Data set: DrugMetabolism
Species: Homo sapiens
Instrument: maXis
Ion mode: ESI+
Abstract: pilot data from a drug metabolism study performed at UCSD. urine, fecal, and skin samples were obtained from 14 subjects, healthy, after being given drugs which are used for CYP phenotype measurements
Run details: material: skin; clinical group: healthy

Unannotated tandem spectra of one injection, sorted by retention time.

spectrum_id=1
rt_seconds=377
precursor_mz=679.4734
# m/z	интенсивность
81.026	0.09
117.088	0.05
186.126	0.08
206.136	0.06
228.829	0.06
247.832	0.09
267.177	0.11
337.105	0.56
338.110	0.16
365.138	1.00
366.138	0.36
409.274	0.09
467.309	0.07
603.439	0.07

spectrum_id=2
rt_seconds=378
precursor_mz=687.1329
# m/z	интенсивность
108.081	0.12
117.087	0.12
166.120	0.06
175.132	0.10
186.121	0.08
267.173	0.06
293.710	0.05
328.182	0.05
350.716	0.05
603.444	0.12
604.455	0.06
679.457	0.06
685.437	0.35
687.137	1.00

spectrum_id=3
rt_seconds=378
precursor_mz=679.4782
# m/z	интенсивность
81.025	0.07
175.132	0.06
206.139	0.06
215.140	0.06
247.827	0.06
325.219	0.07
337.106	0.61
338.111	0.11
365.135	1.00
366.138	0.24
380.253	0.05
409.274	0.08
438.288	0.09
438.791	0.07

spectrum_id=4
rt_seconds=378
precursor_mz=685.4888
# m/z	интенсивность
166.130	0.61
230.048	0.46
262.710	0.57
305.869	0.60
337.110	0.51
367.141	0.60
467.323	0.44
585.389	0.49
603.446	1.00
604.447	0.63
637.950	0.44
649.240	0.60
683.453	0.69
683.510	0.79

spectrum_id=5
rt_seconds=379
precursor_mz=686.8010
# m/z	интенсивность
87.040	0.06
157.119	0.08
165.095	0.06
175.131	0.21
233.171	0.09
267.168	0.07
291.222	0.09
365.139	0.06
380.242	0.06
438.285	0.07
603.436	0.08
603.732	0.07
614.059	0.07
686.799	1.00

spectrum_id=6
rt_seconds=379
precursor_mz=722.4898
# m/z	интенсивность
108.083	0.15
115.072	0.27
117.090	0.25
137.102	0.18
157.116	0.15
159.134	0.14
175.136	0.19
233.174	0.41
551.325	0.29
607.400	0.34
608.397	0.14
663.453	1.00
664.459	0.37
685.438	0.26

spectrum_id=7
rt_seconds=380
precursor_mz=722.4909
# m/z	интенсивность
108.082	0.22
117.088	0.41
166.123	0.10
175.129	0.17
233.175	0.14
495.267	0.18
551.328	0.31
552.336	0.11
607.392	0.46
608.393	0.19
663.453	1.00
664.456	0.55
665.466	0.14
685.435	0.23

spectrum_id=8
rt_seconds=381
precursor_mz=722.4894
# m/z	интенсивность
108.082	0.08
117.088	0.20
175.131	0.09
439.200	0.10
495.266	0.19
496.271	0.09
551.327	0.38
552.331	0.10
607.394	0.38
608.395	0.13
663.455	1.00
664.457	0.45
685.430	0.21
686.436	0.08

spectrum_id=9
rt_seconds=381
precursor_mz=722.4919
# m/z	интенсивность
117.088	0.10
137.105	0.08
175.130	0.07
439.203	0.06
495.265	0.23
551.328	0.28
552.339	0.12
607.392	0.38
608.395	0.16
663.457	1.00
664.455	0.45
665.464	0.08
685.439	0.21
686.449	0.07

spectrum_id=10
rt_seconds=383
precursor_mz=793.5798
# m/z	интенсивность
99.072	0.24
101.091	0.38
108.082	0.28
115.076	0.37
117.088	0.77
137.104	1.00
157.124	0.24
175.130	0.80
204.153	0.38
233.173	0.87
262.197	0.40
291.217	0.32
320.236	0.36
541.392	0.27

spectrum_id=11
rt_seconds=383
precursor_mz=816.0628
# m/z	интенсивность
152.076	0.06
157.100	0.05
165.095	0.03
263.183	0.03
337.106	0.05
339.225	0.03
447.298	0.04
505.379	0.03
621.413	0.04
813.083	0.03
813.632	0.06
814.079	0.05
814.555	0.27
816.061	1.00

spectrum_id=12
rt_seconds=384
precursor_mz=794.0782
# m/z	интенсивность
87.039	0.28
99.076	0.26
108.082	0.74
115.070	0.51
117.089	0.77
137.104	0.45
175.131	0.84
195.145	0.28
204.152	0.52
233.174	1.00
262.200	0.36
291.215	0.37
291.720	0.26
425.316	0.30

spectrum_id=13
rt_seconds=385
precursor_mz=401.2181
# m/z	интенсивность
105.028	0.10
130.048	0.13
213.164	0.11
249.931	0.10
278.083	0.16
344.664	0.13
352.678	1.00
353.179	0.57
353.687	0.24
354.179	0.18
370.003	0.12
377.012	0.11
378.001	0.14
399.307	0.40

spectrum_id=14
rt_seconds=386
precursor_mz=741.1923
# m/z	интенсивность
239.094	0.23
281.051	0.37
299.061	1.00
300.063	0.24
341.018	0.17
344.970	0.17
355.067	0.28
359.026	0.33
360.024	0.19
415.039	0.32
429.085	0.33
503.109	0.31
504.110	0.21
737.615	0.24

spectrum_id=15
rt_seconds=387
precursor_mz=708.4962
# m/z	интенсивность
99.077	0.05
235.162	0.05
243.107	0.06
365.135	1.00
365.189	0.08
366.137	0.19
367.125	0.05
367.185	0.05
390.278	0.08
532.331	0.05
705.473	0.05
706.603	0.06
706.790	0.05
708.503	0.06

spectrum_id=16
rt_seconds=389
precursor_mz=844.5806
# m/z	интенсивность
187.133	0.12
253.843	0.08
262.200	0.07
298.104	0.07
320.226	0.07
337.109	0.17
505.314	0.07
525.334	0.07
687.466	0.07
840.695	0.08
841.105	0.08
841.931	0.07
842.604	0.09
844.581	1.00

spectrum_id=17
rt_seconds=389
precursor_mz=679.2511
# m/z	интенсивность
267.177	0.04
337.104	0.43
338.114	0.06
365.136	1.00
366.139	0.23
367.139	0.02
389.259	0.04
409.263	0.03
409.767	0.05
429.290	0.03
496.334	0.03
530.368	0.03
622.426	0.03
663.455	0.03

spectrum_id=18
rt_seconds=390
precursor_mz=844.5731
# m/z	интенсивность
117.087	0.06
178.087	0.05
221.056	0.05
283.114	0.06
291.248	0.08
337.109	0.05
389.290	0.06
447.297	0.07
833.084	0.05
840.669	0.08
841.651	0.05
842.088	0.09
842.602	0.10
844.583	1.00

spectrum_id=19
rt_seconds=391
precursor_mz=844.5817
# m/z	интенсивность
99.078	0.06
115.067	0.03
186.118	0.03
215.142	0.05
273.188	0.07
449.296	0.04
503.314	0.05
621.418	0.07
841.940	0.04
842.065	0.05
842.116	0.06
842.605	0.11
842.748	0.04
844.579	1.00

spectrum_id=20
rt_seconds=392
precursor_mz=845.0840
# m/z	интенсивность
215.137	0.03
337.098	0.03
337.129	0.03
621.414	0.04
679.463	0.03
841.648	0.05
841.933	0.04
842.096	0.11
842.244	0.04
842.592	0.03
842.626	0.04
843.110	0.04
843.570	0.19
845.083	1.00

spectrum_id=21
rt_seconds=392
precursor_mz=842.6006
# m/z	интенсивность
117.087	0.20
133.090	0.31
175.133	0.29
186.128	0.25
215.142	0.22
244.165	0.22
337.104	0.20
514.350	0.21
686.668	0.23
718.490	0.21
839.663	1.00
840.104	0.27
840.658	0.71
842.597	0.56

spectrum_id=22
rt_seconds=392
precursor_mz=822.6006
# m/z	интенсивность
99.076	0.21
108.081	0.36
115.073	0.30
117.087	0.72
137.104	0.38
157.122	0.20
175.133	0.71
195.147	0.31
200.122	0.19
204.152	0.44
233.176	1.00
262.196	0.66
291.216	0.26
320.236	0.29

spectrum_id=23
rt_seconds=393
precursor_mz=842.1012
# m/z	интенсивность
137.105	0.21
175.134	0.46
186.122	0.23
222.133	0.20
302.701	0.20
331.235	0.20
337.104	0.24
568.320	0.22
728.805	0.22
733.383	0.19
837.728	0.23
839.654	1.00
839.729	0.22
842.093	0.41

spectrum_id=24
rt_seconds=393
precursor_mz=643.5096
# m/z	интенсивность
85.057	0.04
114.958	0.05
118.081	0.04
233.167	0.05
256.223	0.06
337.088	0.06
365.137	0.08
445.101	0.06
640.378	0.04
640.558	0.04
641.491	0.08
641.519	0.07
641.660	0.09
643.510	1.00

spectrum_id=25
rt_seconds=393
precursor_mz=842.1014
# m/z	интенсивность
101.094	0.36
157.118	0.18
159.135	0.15
175.129	0.24
365.157	0.17
389.255	0.26
424.046	0.19
679.962	0.15
737.504	0.15
833.583	0.22
838.717	0.23
839.609	0.18
839.659	1.00
842.107	0.65

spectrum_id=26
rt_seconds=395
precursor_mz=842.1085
# m/z	интенсивность
115.073	0.13
175.130	0.22
186.123	0.11
320.224	0.11
325.163	0.11
340.236	0.13
413.430	0.13
563.374	0.17
615.582	0.11
621.417	0.13
737.507	0.13
824.750	0.12
839.663	1.00
842.109	0.19

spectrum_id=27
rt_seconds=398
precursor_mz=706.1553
# m/z	интенсивность
117.088	0.06
189.967	0.05
216.168	0.05
217.101	0.07
227.168	0.05
263.129	0.05
337.107	0.06
337.131	0.05
349.908	0.06
365.135	1.00
366.142	0.25
409.258	0.10
598.449	0.07
706.145	0.37

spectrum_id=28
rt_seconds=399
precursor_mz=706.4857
# m/z	интенсивность
117.086	0.07
157.115	0.06
186.123	0.04
193.141	0.05
235.155	0.04
265.150	0.04
357.190	0.05
365.135	1.00
366.142	0.20
416.225	0.05
539.290	0.04
704.538	0.06
704.810	0.05
706.489	0.31

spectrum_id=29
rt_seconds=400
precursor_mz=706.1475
# m/z	интенсивность
108.082	0.09
133.079	0.05
137.102	0.06
175.131	0.09
191.869	0.05
320.181	0.05
338.095	0.06
358.211	0.06
365.136	1.00
366.139	0.31
367.138	0.09
703.618	0.06
704.547	0.06
706.154	0.35

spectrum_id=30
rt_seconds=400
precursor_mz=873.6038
# m/z	интенсивность
118.088	0.10
157.109	0.09
195.143	0.13
201.170	0.08
302.206	0.10
310.694	0.10
313.202	0.09
365.131	0.12
546.240	0.10
819.581	0.11
840.792	0.10
869.660	0.10
871.611	0.09
873.599	1.00
